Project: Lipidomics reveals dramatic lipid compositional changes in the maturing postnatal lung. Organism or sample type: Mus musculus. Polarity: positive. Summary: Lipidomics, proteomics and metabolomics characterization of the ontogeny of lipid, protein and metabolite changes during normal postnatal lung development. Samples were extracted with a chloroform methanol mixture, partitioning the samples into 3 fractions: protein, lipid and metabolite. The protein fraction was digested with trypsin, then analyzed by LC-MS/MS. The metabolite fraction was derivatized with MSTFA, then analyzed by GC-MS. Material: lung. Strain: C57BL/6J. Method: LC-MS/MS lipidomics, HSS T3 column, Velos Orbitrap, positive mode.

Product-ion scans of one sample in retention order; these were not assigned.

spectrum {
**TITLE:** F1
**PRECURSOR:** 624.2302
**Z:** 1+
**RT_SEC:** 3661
mass/charge	norm. int. [%]
221.0827	100
225.0411	96
239.0931	65
149.0438	49
299.0594	42
295.1011	37
281.0490	22
167.0542	19
369.1197	9
355.0680	8
227.0205	6
313.1119	6
359.0255	5
209.0100	5
}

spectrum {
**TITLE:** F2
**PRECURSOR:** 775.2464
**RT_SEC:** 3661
mass/charge	norm. int. [%]
183.9827	100
236.9781	88
237.9733	42
311.0048	10
756.3044	10
185.0970	9
633.6708	8
372.1032	8
354.9936	8
207.0673	7
371.1165	7
634.5939	7
356.0558	6
668.1967	6
}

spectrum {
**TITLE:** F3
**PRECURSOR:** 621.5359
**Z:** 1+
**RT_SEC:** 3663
mass/charge	norm. int. [%]
603.5064	100
339.2458	50
529.5095	22
547.4944	13
265.1806	11
283.2734	10
365.2766	6
313.2952	6
247.1901	4
511.5210	3
}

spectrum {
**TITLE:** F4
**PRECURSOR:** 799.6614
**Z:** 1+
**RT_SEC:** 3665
mass/charge	norm. int. [%]
183.9915	100
782.6484	23
184.9847	13
659.5841	5
}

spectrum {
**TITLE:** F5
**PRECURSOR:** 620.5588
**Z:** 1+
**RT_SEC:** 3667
mass/charge	norm. int. [%]
602.6339	100
603.6354	87
529.5806	31
620.5652	13
547.6057	12
339.3447	8
265.2326	7
313.3277	5
289.3142	4
585.6476	4
584.7479	4
611.1721	3
}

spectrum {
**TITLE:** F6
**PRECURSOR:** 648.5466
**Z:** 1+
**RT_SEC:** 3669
mass/charge	norm. int. [%]
630.5475	100
288.1784	71
289.1796	55
343.2671	51
342.2648	43
287.2050	33
344.2219	27
270.1712	21
290.1758	20
341.2924	19
362.2378	17
363.2425	16
271.1628	12
269.1521	12
}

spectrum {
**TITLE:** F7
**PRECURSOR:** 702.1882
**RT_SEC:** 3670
mass/charge	norm. int. [%]
223.0619	100
283.0281	88
225.0410	66
269.0128	65
285.0075	48
227.0204	46
327.0359	44
209.0463	42
359.0256	34
341.0511	33
299.0591	32
149.0437	31
285.0438	30
211.0256	27
}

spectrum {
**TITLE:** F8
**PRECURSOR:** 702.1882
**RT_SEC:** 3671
mass/charge	norm. int. [%]
266.9560	100
340.9929	80
252.9811	76
400.9508	75
326.9779	75
364.2411	53
206.9734	42
415.0047	38
474.9845	29
280.9811	26
387.0154	24
192.9492	22
312.9507	20
355.1198	19
}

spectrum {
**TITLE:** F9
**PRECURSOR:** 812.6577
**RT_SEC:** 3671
mass/charge	norm. int. [%]
184.0258	100
753.6332	16
185.1279	11
671.5901	9
627.6520	7
794.6770	7
752.8768	5
782.7278	4
783.4666	4
}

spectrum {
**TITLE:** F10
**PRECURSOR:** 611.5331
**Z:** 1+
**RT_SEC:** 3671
mass/charge	norm. int. [%]
295.2735	100
369.2035	75
281.2291	61
356.1021	47
313.2522	41
354.9958	40
371.2797	34
225.1221	22
269.1945	21
263.2748	18
307.2809	16
593.6353	13
343.2760	13
297.2738	13
}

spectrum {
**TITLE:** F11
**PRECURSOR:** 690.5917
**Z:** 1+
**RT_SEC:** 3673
mass/charge	norm. int. [%]
673.5492	100
655.5458	15
342.2570	10
388.2818	8
341.2750	6
343.2638	6
389.2519	5
}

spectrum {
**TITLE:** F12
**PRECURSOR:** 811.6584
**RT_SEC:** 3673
mass/charge	norm. int. [%]
184.0137	100
752.5525	60
751.5614	42
793.6316	20
184.9986	4
628.5789	4
}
